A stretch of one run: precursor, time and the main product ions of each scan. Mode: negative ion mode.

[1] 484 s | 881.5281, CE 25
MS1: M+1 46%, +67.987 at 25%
112.9849,100% | 180.9731,11% | 685.5346,10% | 881.5258,4%

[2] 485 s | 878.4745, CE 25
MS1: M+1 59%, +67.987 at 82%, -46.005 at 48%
80.9098,4% | 103.8744,3% | 118.9655,5% | 146.9606,32% | 150.8565,4% | 174.9561,100% | 506.7916,4% | 658.7910,4%

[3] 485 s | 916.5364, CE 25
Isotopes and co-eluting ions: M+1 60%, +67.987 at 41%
112.9849,100% | 214.7630,7% | 351.7030,8% | 476.0041,9% | 699.9957,8%

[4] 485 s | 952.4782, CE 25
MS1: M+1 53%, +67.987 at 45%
112.9850,100% | 153.8331,5% | 180.9718,10% | 278.8286,5% | 307.7058,4% | 392.3710,5%

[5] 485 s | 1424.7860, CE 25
290.0900,100% | 657.9393,87% | 686.5363,82% | 1039.2548,95%

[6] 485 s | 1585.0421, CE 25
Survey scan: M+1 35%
89.1151,6% | 112.9849,100% | 180.9722,8% | 379.2072,7% | 492.1370,6% | 651.2520,6% | 685.5300,18% | 729.4827,6% | 782.8441,7%

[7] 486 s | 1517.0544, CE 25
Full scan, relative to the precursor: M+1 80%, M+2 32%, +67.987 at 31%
78.7210,3% | 103.5218,4% | 112.9849,100% | 139.8070,3% | 142.8143,4% | 164.6215,5% | 230.9622,4% | 237.7178,4% | 253.2170,5% | 413.7971,4% | 451.1076,4% | 466.7672,4% | 685.5298,32% | 1105.7385,5% | 1188.5520,5%

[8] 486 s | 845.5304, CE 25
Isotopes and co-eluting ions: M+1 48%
149.9052,10% | 152.9958,16% | 157.8071,10% | 233.9092,10% | 241.0128,16% | 267.2349,16% | 279.2350,15% | 300.9876,10% | 307.2655,81% | 327.2350,32% | 765.0807,10% | 785.6033,13% | 845.5289,100%

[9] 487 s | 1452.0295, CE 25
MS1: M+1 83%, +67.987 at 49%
180.9039,3% | 227.2022,57% | 253.2180,100% | 452.2811,6% | 686.5332,5% | 687.5406,6% | 688.4958,89% | 748.5205,4% | 910.8862,3%

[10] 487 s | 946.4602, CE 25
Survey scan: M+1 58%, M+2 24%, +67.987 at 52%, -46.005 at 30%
146.9611,10% | 174.9561,100% | 242.9437,11%

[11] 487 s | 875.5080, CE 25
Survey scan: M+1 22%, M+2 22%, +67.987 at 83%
102.9560,11% | 146.9608,24% | 174.9561,100% | 241.0101,6% | 253.2187,8% | 304.8278,5% | 391.2291,5% | 502.1742,5% | 564.5564,5% | 807.5069,37% | 825.5297,5%

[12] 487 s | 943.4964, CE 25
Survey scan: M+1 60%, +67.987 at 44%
102.9565,7% | 146.9613,8% | 174.9560,100% | 198.0606,6% | 240.8955,7% | 242.9438,8% | 279.3251,7% | 379.1603,6% | 807.5069,16%

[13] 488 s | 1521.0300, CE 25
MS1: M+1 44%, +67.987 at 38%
80.2466,5% | 112.9849,100% | 145.2103,6% | 182.2343,6% | 213.6742,6% | 253.2184,9% | 254.0921,7%

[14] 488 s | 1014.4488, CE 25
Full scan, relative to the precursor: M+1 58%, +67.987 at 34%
77.1006,5% | 146.9606,9% | 162.0363,6% | 174.9559,100% | 242.9441,33% | 261.8900,5% | 446.3966,6% | 944.1907,5%

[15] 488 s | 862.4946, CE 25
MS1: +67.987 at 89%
115.9201,29% | 130.9831,36% | 158.9775,100% | 294.7207,12% | 580.3734,12%

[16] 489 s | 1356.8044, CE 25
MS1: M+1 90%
87.0081,44% | 101.0245,16% | 290.0901,100% | 400.1400,14% | 413.4722,14% | 450.3050,22% | 545.4956,15% | 893.7981,15% | 964.6755,15% | 1356.8031,33%

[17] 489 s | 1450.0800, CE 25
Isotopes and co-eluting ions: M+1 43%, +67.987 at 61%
168.0424,19% | 194.1837,8% | 202.8925,9% | 204.8549,8% | 227.2016,10% | 253.2182,11% | 337.8606,10% | 485.4981,11% | 685.5328,100% | 686.5381,90% | 1166.2821,9% | 1418.2427,9%

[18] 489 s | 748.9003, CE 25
168.0426,3% | 227.2020,58% | 228.2051,4% | 253.2180,100% | 254.2216,9% | 452.2813,5% | 688.4959,32% | 689.4974,8%

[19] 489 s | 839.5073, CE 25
139.5833,22% | 210.6311,21% | 220.5011,24% | 279.2343,100% | 281.2505,93% | 771.5211,67%

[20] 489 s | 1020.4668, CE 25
105.9602,15% | 108.0736,12% | 112.9849,100% | 180.9730,16% | 248.9620,20% | 301.9468,31%

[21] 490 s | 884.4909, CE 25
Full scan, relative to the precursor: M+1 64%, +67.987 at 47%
112.9849,100% | 152.9955,5% | 180.9731,7% | 223.0019,3% | 241.0129,18% | 281.2501,8% | 282.2523,6% | 297.0392,4% | 303.2330,10% | 304.2366,7% | 417.2444,5% | 580.2968,3%

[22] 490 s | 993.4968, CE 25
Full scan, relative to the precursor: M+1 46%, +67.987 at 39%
133.9284,4% | 149.9029,4% | 152.9965,6% | 241.0133,21% | 248.1565,5% | 255.2343,19% | 303.2335,19% | 383.9453,4% | 391.2257,11% | 553.2816,9% | 758.7833,4% | 857.5233,100% | 857.6979,7%

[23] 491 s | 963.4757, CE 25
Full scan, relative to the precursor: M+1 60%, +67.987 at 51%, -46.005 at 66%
174.9549,24% | 236.9500,24% | 248.7250,21% | 399.0038,42% | 417.0124,100%

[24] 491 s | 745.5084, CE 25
78.9582,7% | 168.0429,21% | 253.2183,3% | 281.2495,7% | 685.5317,100% | 745.5082,3%

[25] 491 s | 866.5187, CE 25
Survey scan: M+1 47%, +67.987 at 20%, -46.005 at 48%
112.9850,100% | 116.8770,5% | 172.9057,7% | 178.8604,6% | 378.7834,6% | 725.6680,7% | 787.3860,6%

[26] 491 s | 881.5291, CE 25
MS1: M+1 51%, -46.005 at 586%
96.3282,9% | 105.6502,7% | 112.9849,100% | 117.8297,7% | 127.7712,7% | 130.9709,8% | 258.5424,8% | 685.5278,12%

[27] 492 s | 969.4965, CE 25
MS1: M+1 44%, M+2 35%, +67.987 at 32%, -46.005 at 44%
112.9850,13% | 152.9942,11% | 182.8097,8% | 241.0125,14% | 253.2187,17% | 281.2496,21% | 335.2884,9% | 381.4010,10% | 417.2432,12% | 515.4343,12% | 752.6083,11% | 833.5214,100% | 919.4427,10%

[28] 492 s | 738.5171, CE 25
168.0429,6% | 224.0708,3% | 227.2021,64% | 253.2176,24% | 259.2440,7% | 277.2195,5% | 303.2339,100% | 452.2803,7% | 688.4919,9% | 738.5114,14%

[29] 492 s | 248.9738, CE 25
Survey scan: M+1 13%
112.9849,18% | 180.9109,1% | 248.9740,100%

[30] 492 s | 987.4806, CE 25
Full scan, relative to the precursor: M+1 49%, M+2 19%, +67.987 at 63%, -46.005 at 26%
134.9371,6% | 180.1534,6% | 180.9229,10% | 224.0319,8% | 236.9487,17% | 254.9600,9% | 342.9794,9% | 371.0089,13% | 399.0009,37% | 417.0125,100% | 518.4837,6% | 607.2706,7% | 641.6691,7% | 655.2458,25% | 657.2388,10% | 703.2465,8% | 746.4631,6%

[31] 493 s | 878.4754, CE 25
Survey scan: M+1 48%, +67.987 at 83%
146.9605,26% | 174.9559,100% | 217.9365,8% | 420.1027,7%

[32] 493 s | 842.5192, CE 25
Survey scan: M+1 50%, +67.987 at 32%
112.9849,100% | 301.8978,4%

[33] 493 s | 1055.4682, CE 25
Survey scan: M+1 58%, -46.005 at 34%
93.0189,30% | 158.9640,29% | 301.9462,63% | 324.9649,74% | 392.9557,40% | 399.0029,44% | 417.0144,100% | 473.2339,32% | 502.7917,32% | 546.4720,29% | 655.2412,48%

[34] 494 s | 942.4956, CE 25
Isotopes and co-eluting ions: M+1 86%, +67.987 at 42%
85.9027,28% | 112.9852,100% | 241.0138,37% | 255.2337,35% | 262.0084,29% | 264.8728,30% | 270.8240,27% | 303.2382,41% | 321.8080,33% | 399.0032,36% | 417.0103,48% | 857.5214,84% | 884.5323,55%

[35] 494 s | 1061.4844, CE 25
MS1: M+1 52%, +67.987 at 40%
83.0787,15% | 141.9578,19% | 172.8335,18% | 188.0788,15% | 241.0137,17% | 286.0375,15% | 398.9617,19% | 812.6620,18% | 857.5156,100% | 998.8757,18%

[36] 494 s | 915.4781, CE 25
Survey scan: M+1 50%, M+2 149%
137.8437,15% | 241.0109,16% | 255.2341,19% | 282.0300,14% | 296.0547,14% | 301.9052,29% | 303.2334,22% | 359.6522,14% | 379.1963,14% | 646.8144,14% | 857.5233,100%

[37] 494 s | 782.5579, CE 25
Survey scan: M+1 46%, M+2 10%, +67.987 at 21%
227.2022,5% | 253.2185,6% | 255.2337,100% | 484.3098,6% | 722.5381,39%

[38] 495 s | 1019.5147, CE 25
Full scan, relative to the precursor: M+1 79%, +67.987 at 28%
98.1213,5% | 152.9953,9% | 157.1848,4% | 223.0030,7% | 241.0128,16% | 242.1981,4% | 281.2494,25% | 303.2353,22% | 355.0334,5% | 399.8904,4% | 417.2417,14% | 426.0643,5% | 579.2962,12% | 883.5381,100%

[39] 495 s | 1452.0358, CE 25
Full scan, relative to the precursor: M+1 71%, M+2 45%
160.1145,30% | 227.2019,67% | 253.2190,100% | 301.7382,28% | 347.6560,31% | 688.4987,90% | 1401.5865,27%

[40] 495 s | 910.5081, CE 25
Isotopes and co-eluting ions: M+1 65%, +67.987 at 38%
112.9849,100% | 180.9731,7% | 241.0124,3% | 301.8986,7% | 302.7308,3%

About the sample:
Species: Homo sapiens
Acquired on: ABI Sciex 6600 TripleTOF
Sample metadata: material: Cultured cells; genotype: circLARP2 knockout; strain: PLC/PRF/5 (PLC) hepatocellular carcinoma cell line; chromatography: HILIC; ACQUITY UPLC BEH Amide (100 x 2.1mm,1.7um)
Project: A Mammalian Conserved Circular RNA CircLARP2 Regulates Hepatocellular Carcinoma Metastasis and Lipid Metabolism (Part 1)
